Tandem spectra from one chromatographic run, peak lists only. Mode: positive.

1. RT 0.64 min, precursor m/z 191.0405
m/z | Abundance
:-: | :-:
191.041 | 1000
173.030 | 195
62.982 | 33
150.014 | 5

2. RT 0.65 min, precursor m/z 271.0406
m/z | Abundance
:-: | :-:
96.922 | 1000
104.992 | 481
135.003 | 156
82.945 | 134
116.992 | 106
203.053 | 89
164.930 | 85
165.014 | 79
225.035 | 62
90.977 | 60
80.948 | 41
152.071 | 21

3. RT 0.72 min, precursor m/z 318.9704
m/z | Abundance
:-: | :-:
203.053 | 1000
80.948 | 822
164.930 | 244
138.907 | 209
82.945 | 80
244.871 | 35
186.912 | 26

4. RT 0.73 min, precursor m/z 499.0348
m/z | Abundance
:-: | :-:
203.053 | 1000
80.948 | 280
164.930 | 173
138.907 | 146
244.870 | 49
352.057 | 39
280.848 | 32
282.844 | 31
82.945 | 30
246.868 | 27

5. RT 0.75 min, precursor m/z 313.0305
m/z | Abundance
:-: | :-:
295.020 | 1000
313.030 | 675
120.966 | 497
197.042 | 307
164.931 | 137
215.053 | 86
80.948 | 65
142.948 | 52
156.934 | 47
133.106 | 47
132.102 | 41
162.051 | 35
216.956 | 33
214.971 | 32

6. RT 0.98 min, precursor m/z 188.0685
m/z | Abundance
:-: | :-:
188.068 | 1000
142.123 | 484
128.951 | 143
113.964 | 117
164.984 | 81
165.008 | 69
116.951 | 65
105.936 | 61
98.985 | 56
56.966 | 49

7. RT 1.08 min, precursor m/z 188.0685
m/z | Abundance
:-: | :-:
188.068 | 1000
128.951 | 144
113.964 | 134
164.943 | 128
164.985 | 126
55.935 | 88
163.940 | 82
105.935 | 72
146.997 | 66
142.123 | 64
80.032 | 57
56.039 | 45

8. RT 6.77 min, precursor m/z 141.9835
m/z | Abundance
:-: | :-:
118.968 | 1000
100.957 | 208
86.004 | 199
59.931 | 156
98.014 | 146
87.002 | 132
76.999 | 129
101.003 | 127
89.008 | 55
96.007 | 51
113.964 | 49
77.997 | 47
141.984 | 47
95.009 | 47

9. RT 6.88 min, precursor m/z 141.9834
m/z | Abundance
:-: | :-:
118.967 | 1000
100.957 | 303
86.004 | 174
98.014 | 152
59.931 | 148
76.999 | 141
87.002 | 123
101.004 | 115
77.997 | 91
89.008 | 72
96.007 | 59
101.026 | 42
128.963 | 42
79.022 | 38

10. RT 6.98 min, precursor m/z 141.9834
m/z | Abundance
:-: | :-:
118.968 | 1000
86.004 | 240
87.002 | 219
100.957 | 210
98.013 | 165
59.931 | 130
76.999 | 124
101.003 | 118
77.997 | 87
67.994 | 49
59.961 | 42
128.963 | 39
56.965 | 34
74.975 | 30

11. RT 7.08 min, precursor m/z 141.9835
m/z | Abundance
:-: | :-:
118.968 | 1000
86.004 | 226
100.957 | 202
98.014 | 184
87.002 | 148
59.931 | 144
76.999 | 107
77.997 | 79
101.003 | 64
56.965 | 58
96.007 | 55
141.984 | 53
59.962 | 40
87.006 | 33

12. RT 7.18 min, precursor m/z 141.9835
m/z | Abundance
:-: | :-:
118.968 | 1000
100.957 | 232
86.004 | 220
98.014 | 195
76.999 | 149
87.002 | 122
59.931 | 112
77.997 | 101
89.008 | 92
101.004 | 87
141.984 | 74
96.007 | 46
56.965 | 38
113.965 | 34

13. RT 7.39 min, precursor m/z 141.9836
m/z | Abundance
:-: | :-:
118.968 | 1000
100.957 | 269
86.004 | 209
98.014 | 175
87.002 | 142
59.931 | 124
77.997 | 101
101.003 | 85
141.983 | 72
76.999 | 70
95.009 | 47
89.008 | 47
114.091 | 46
96.007 | 40

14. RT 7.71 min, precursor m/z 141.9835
m/z | Abundance
:-: | :-:
118.968 | 1000
86.004 | 231
100.957 | 201
59.931 | 145
98.013 | 130
87.002 | 109
89.008 | 97
76.999 | 92
141.984 | 61
77.997 | 59
101.003 | 56
96.007 | 55
70.066 | 36
128.963 | 35

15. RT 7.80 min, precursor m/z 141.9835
m/z | Abundance
:-: | :-:
118.968 | 1000
100.957 | 291
86.004 | 280
87.002 | 256
98.014 | 163
89.008 | 137
76.999 | 121
77.997 | 109
141.983 | 102
59.931 | 102
101.003 | 74
128.964 | 52
113.964 | 51
109.019 | 49

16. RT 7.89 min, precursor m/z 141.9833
m/z | Abundance
:-: | :-:
118.968 | 1000
100.957 | 304
86.004 | 243
87.002 | 187
98.013 | 171
59.931 | 164
76.999 | 115
77.997 | 96
101.004 | 73
141.984 | 70
100.989 | 48
95.009 | 48
89.008 | 43
56.965 | 43

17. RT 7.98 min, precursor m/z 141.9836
m/z | Abundance
:-: | :-:
118.968 | 1000
100.957 | 230
86.004 | 196
59.931 | 183
98.013 | 161
76.999 | 130
87.002 | 129
101.003 | 76
77.997 | 75
110.018 | 59
56.965 | 57
109.020 | 56
96.007 | 44
128.963 | 34

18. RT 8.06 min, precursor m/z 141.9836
m/z | Abundance
:-: | :-:
118.968 | 1000
100.957 | 246
86.004 | 240
59.931 | 156
98.013 | 135
87.002 | 112
76.999 | 102
89.008 | 95
101.003 | 90
141.984 | 69
77.997 | 66
95.009 | 59
109.020 | 55
128.963 | 48

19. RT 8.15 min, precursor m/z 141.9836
m/z | Abundance
:-: | :-:
118.968 | 1000
86.004 | 262
100.957 | 233
98.014 | 160
76.999 | 107
59.931 | 93
101.003 | 89
89.008 | 85
87.002 | 84
141.983 | 82
77.997 | 80
56.965 | 51
128.963 | 30
126.840 | 28

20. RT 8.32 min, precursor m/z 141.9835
m/z | Abundance
:-: | :-:
118.967 | 1000
100.957 | 281
86.004 | 232
98.013 | 155
59.931 | 141
141.984 | 122
87.002 | 118
76.999 | 99
101.004 | 98
128.963 | 59
77.997 | 53
79.022 | 44
95.009 | 40
56.965 | 40

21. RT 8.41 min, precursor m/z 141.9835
m/z | Abundance
:-: | :-:
118.968 | 1000
100.957 | 225
98.014 | 165
86.004 | 150
87.001 | 146
76.999 | 143
59.931 | 136
101.003 | 97
95.009 | 88
77.996 | 57
114.092 | 44
141.983 | 40
56.965 | 36
67.993 | 34

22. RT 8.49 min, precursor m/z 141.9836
m/z | Abundance
:-: | :-:
118.968 | 1000
100.957 | 224
86.004 | 181
98.013 | 152
59.931 | 123
76.999 | 98
87.002 | 92
101.003 | 48
95.009 | 46
114.091 | 45
128.963 | 44
77.996 | 41
101.070 | 36
141.984 | 36

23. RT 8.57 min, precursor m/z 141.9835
m/z | Abundance
:-: | :-:
118.968 | 1000
100.957 | 267
87.002 | 220
86.004 | 196
76.999 | 157
59.931 | 138
98.014 | 130
101.003 | 108
89.008 | 93
77.997 | 89
141.983 | 80
110.018 | 51
96.007 | 50
95.009 | 41

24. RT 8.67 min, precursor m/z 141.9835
m/z | Abundance
:-: | :-:
118.968 | 1000
86.004 | 259
100.957 | 238
59.931 | 178
98.014 | 153
76.999 | 124
87.002 | 124
101.003 | 103
89.008 | 83
77.996 | 80
95.009 | 66
141.985 | 60
79.022 | 52
110.018 | 40

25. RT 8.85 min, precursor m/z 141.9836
m/z | Abundance
:-: | :-:
118.968 | 1000
100.957 | 246
87.002 | 185
86.004 | 183
59.931 | 151
98.014 | 151
89.008 | 117
101.003 | 100
77.997 | 93
141.984 | 58
76.999 | 56
95.009 | 51
96.007 | 50
128.963 | 48

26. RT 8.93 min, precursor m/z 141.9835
m/z | Abundance
:-: | :-:
118.968 | 1000
86.004 | 267
100.957 | 220
59.931 | 157
87.002 | 143
76.999 | 116
98.013 | 113
77.997 | 97
101.003 | 79
141.984 | 51
89.008 | 43
56.965 | 41
100.988 | 37
107.018 | 35

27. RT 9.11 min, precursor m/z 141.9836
m/z | Abundance
:-: | :-:
118.968 | 1000
100.957 | 219
86.004 | 171
59.931 | 162
98.014 | 130
141.984 | 107
76.999 | 101
77.997 | 100
87.002 | 87
89.008 | 85
101.003 | 69
56.965 | 57
128.963 | 42
96.007 | 38

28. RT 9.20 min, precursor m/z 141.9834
m/z | Abundance
:-: | :-:
118.968 | 1000
100.957 | 232
86.004 | 175
98.013 | 144
59.931 | 133
87.002 | 101
101.004 | 93
76.999 | 68
89.008 | 63
141.983 | 50
77.996 | 44
96.007 | 40
60.045 | 38
56.965 | 34

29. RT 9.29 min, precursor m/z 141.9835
m/z | Abundance
:-: | :-:
118.967 | 1000
86.004 | 264
100.957 | 228
76.998 | 150
59.931 | 143
87.002 | 142
98.014 | 137
101.003 | 135
89.008 | 93
141.984 | 65
77.996 | 52
56.965 | 38
100.014 | 37
95.009 | 36

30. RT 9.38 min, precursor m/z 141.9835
m/z | Abundance
:-: | :-:
118.968 | 1000
100.957 | 219
86.004 | 159
87.002 | 142
59.931 | 110
98.013 | 106
76.999 | 97
141.984 | 82
77.997 | 79
101.004 | 77
67.993 | 45
60.045 | 37
100.140 | 27
100.005 | 27

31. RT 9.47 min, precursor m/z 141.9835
m/z | Abundance
:-: | :-:
118.967 | 1000
100.957 | 258
86.004 | 227
87.002 | 178
59.931 | 107
76.999 | 101
98.013 | 98
101.003 | 92
141.984 | 83
89.008 | 82
77.996 | 74
128.963 | 56
95.009 | 41
60.045 | 38

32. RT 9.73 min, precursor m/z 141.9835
m/z | Abundance
:-: | :-:
118.967 | 1000
100.957 | 208
86.004 | 198
59.931 | 145
98.013 | 127
87.002 | 122
76.998 | 108
141.983 | 94
89.008 | 82
101.003 | 69
77.996 | 66
96.007 | 55
128.963 | 45
56.965 | 43

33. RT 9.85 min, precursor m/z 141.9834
m/z | Abundance
:-: | :-:
118.968 | 1000
100.957 | 233
86.004 | 217
98.013 | 143
87.002 | 130
77.997 | 111
59.931 | 98
101.003 | 89
141.983 | 84
89.008 | 76
76.999 | 54
100.989 | 53
110.018 | 36
59.961 | 29

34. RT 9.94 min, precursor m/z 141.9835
m/z | Abundance
:-: | :-:
118.968 | 1000
100.957 | 212
86.004 | 185
59.931 | 143
87.002 | 135
98.013 | 131
76.999 | 112
141.984 | 76
77.996 | 70
89.008 | 60
101.003 | 59
95.009 | 55
109.020 | 36
59.961 | 36

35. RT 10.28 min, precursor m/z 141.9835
m/z | Abundance
:-: | :-:
118.967 | 1000
100.957 | 329
86.004 | 226
59.931 | 153
87.002 | 142
98.013 | 139
76.999 | 134
141.984 | 130
101.003 | 95
89.008 | 76
100.989 | 45
110.017 | 41
77.924 | 38
84.038 | 37

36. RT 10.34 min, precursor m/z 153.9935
m/z | Abundance
:-: | :-:
112.967 | 1000
71.941 | 606
101.011 | 375
90.001 | 260
130.977 | 142
89.002 | 132
113.017 | 82
119.957 | 58
99.006 | 57
89.951 | 45
117.960 | 43
92.006 | 40
112.018 | 39
98.007 | 39

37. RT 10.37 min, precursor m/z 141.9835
m/z | Abundance
:-: | :-:
118.968 | 1000
100.957 | 192
87.002 | 181
86.004 | 168
98.013 | 159
59.931 | 125
76.999 | 94
101.003 | 83
141.984 | 82
89.008 | 79
77.997 | 46
128.963 | 42
119.906 | 40
69.070 | 39

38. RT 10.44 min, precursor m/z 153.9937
m/z | Abundance
:-: | :-:
112.967 | 1000
71.941 | 609
101.011 | 369
90.001 | 241
130.978 | 160
89.002 | 142
113.017 | 89
99.006 | 55
119.957 | 55
117.960 | 52
98.007 | 47
89.951 | 45
112.018 | 43
110.017 | 36

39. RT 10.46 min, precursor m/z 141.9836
m/z | Abundance
:-: | :-:
118.968 | 1000
86.004 | 257
100.957 | 235
98.013 | 134
59.931 | 127
141.983 | 119
101.003 | 115
87.002 | 78
76.999 | 70
77.996 | 61
114.091 | 49
56.965 | 41
119.058 | 39
89.007 | 39

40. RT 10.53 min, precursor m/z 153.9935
m/z | Abundance
:-: | :-:
112.967 | 1000
71.941 | 643
101.011 | 389
90.001 | 263
89.002 | 206
130.977 | 132
99.006 | 99
119.957 | 87
113.016 | 68
92.006 | 63
112.018 | 48
117.960 | 47
89.951 | 45
98.008 | 42

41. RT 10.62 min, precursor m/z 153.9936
m/z | Abundance
:-: | :-:
112.967 | 1000
71.941 | 616
101.011 | 361
90.001 | 245
89.002 | 180
130.977 | 130
113.017 | 83
119.957 | 83
117.960 | 64
99.006 | 64
92.006 | 49
137.968 | 47
89.951 | 45
135.970 | 41

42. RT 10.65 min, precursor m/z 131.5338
m/z | Abundance
:-: | :-:
88.004 | 1000
115.964 | 297
97.010 | 266
111.020 | 105
78.999 | 68
79.018 | 39
116.972 | 34
88.076 | 25

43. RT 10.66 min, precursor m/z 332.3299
m/z | Abundance
:-: | :-:
332.332 | 1000
91.054 | 380
240.269 | 221
58.066 | 146
149.060 | 11

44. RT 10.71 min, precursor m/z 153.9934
m/z | Abundance
:-: | :-:
112.967 | 1000
71.941 | 599
101.011 | 528
90.001 | 318
89.002 | 176
113.017 | 123
119.957 | 116
130.978 | 101
92.006 | 94
117.960 | 92
89.951 | 72
99.006 | 60
98.007 | 60
112.018 | 59

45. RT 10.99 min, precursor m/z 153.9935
m/z | Abundance
:-: | :-:
112.967 | 1000
71.941 | 663
101.011 | 540
90.001 | 513
89.002 | 287
113.017 | 241
130.977 | 163
99.006 | 135
119.957 | 132
92.006 | 114
113.035 | 111
117.960 | 105
112.018 | 101
137.968 | 84

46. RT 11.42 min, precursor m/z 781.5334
m/z | Abundance
:-: | :-:
184.074 | 1000
146.982 | 386
86.097 | 320
185.076 | 154
388.104 | 73
279.971 | 72
147.987 | 69
69.969 | 62
150.126 | 59

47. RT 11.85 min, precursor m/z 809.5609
m/z | Abundance
:-: | :-:
184.074 | 1000
185.077 | 198
86.097 | 146
672.464 | 82
263.872 | 72

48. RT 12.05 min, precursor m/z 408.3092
m/z | Abundance
:-: | :-:
250.178 | 1000
81.019 | 984
94.026 | 297
221.175 | 283
266.173 | 230
164.105 | 207
178.121 | 195
206.152 | 192
192.136 | 130
150.089 | 122
136.073 | 115
122.058 | 97
108.042 | 81
220.167 | 73

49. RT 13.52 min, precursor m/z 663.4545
m/z | Abundance
:-: | :-:
495.266 | 1000
439.204 | 581
383.141 | 549
57.071 | 440
551.331 | 352
327.080 | 350
364.421 | 61
526.129 | 58
61.960 | 57
95.048 | 55
114.874 | 50

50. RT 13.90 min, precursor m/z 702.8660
m/z | Abundance
:-: | :-:
226.952 | 1000
184.074 | 821
158.964 | 598
90.977 | 500
362.928 | 96
86.097 | 67
294.940 | 44
125.000 | 44
185.077 | 39
430.916 | 25
278.041 | 23
60.081 | 23

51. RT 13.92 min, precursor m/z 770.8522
m/z | Abundance
:-: | :-:
226.952 | 1000
158.964 | 596
90.977 | 539
362.927 | 143
184.074 | 60
430.913 | 57
294.940 | 33
496.303 | 25
246.829 | 24
174.956 | 24

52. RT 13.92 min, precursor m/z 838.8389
m/z | Abundance
:-: | :-:
226.952 | 1000
158.964 | 505
90.977 | 433
362.928 | 145
430.915 | 71
294.942 | 35
447.863 | 27
432.752 | 27
64.062 | 25
350.400 | 25
205.077 | 22

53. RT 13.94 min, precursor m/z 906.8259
m/z | Abundance
:-: | :-:
226.952 | 1000
158.964 | 556
90.977 | 457
362.926 | 115
430.915 | 67
557.792 | 35
294.939 | 34
194.924 | 24
183.940 | 24
254.792 | 23
139.160 | 21
96.006 | 21
166.128 | 21
76.032 | 20

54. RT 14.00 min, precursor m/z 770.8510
m/z | Abundance
:-: | :-:
226.952 | 1000
184.074 | 643
158.964 | 460
90.977 | 354
86.097 | 124
185.077 | 112
362.928 | 99
201.004 | 60
190.912 | 51
261.089 | 49
70.915 | 46

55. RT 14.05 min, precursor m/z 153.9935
m/z | Abundance
:-: | :-:
101.011 | 1000
90.001 | 591
112.967 | 459
89.002 | 334
71.941 | 303
113.017 | 297
92.006 | 173
119.957 | 165
117.960 | 132
112.018 | 124
99.006 | 118
137.968 | 95
135.970 | 73
142.973 | 65

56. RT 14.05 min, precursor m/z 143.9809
m/z | Abundance
:-: | :-:
79.018 | 1000
70.013 | 586
120.965 | 303
88.023 | 208
91.028 | 176
56.965 | 141
102.954 | 81
80.016 | 72
82.023 | 59
61.008 | 58
61.928 | 45
71.011 | 38
143.981 | 37
100.033 | 25

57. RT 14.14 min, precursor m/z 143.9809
m/z | Abundance
:-: | :-:
79.018 | 1000
70.013 | 702
88.023 | 170
56.965 | 142
91.028 | 135
61.008 | 90
82.023 | 78
80.016 | 75
71.011 | 49
120.965 | 37
102.034 | 26
100.033 | 22

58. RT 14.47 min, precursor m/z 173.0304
m/z | Abundance
:-: | :-:
150.014 | 1000
122.019 | 577
132.004 | 507
99.003 | 87
173.030 | 52
104.009 | 46
131.930 | 45
149.941 | 41
80.993 | 25
113.964 | 24
86.097 | 22
145.035 | 21
149.979 | 21
131.969 | 20

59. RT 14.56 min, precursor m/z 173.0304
m/z | Abundance
:-: | :-:
150.014 | 1000
122.019 | 594
132.004 | 517
99.003 | 88
104.009 | 50
131.930 | 45
173.030 | 41
113.964 | 39
149.941 | 38
130.967 | 32
149.981 | 28
148.977 | 25
86.097 | 23
145.036 | 21

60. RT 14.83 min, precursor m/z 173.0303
m/z | Abundance
:-: | :-:
150.014 | 1000
122.019 | 568
132.004 | 520
99.003 | 86
131.930 | 51
113.964 | 50
104.009 | 49
149.941 | 46
131.968 | 44
149.980 | 41
130.966 | 40
148.977 | 39
173.030 | 33
90.903 | 23

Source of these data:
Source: Mus musculus
Acquired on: Q Exactive
Study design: Functional metabolomics screen for NQO1 substrates using pull-down assays of recombinant NQO1 with mouse liver extracts. Runs include pull-downs, control pull-downs, blanks and pooled QC samples.
Preparation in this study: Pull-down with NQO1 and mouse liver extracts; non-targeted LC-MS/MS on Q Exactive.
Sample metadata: material: liver extract
Title: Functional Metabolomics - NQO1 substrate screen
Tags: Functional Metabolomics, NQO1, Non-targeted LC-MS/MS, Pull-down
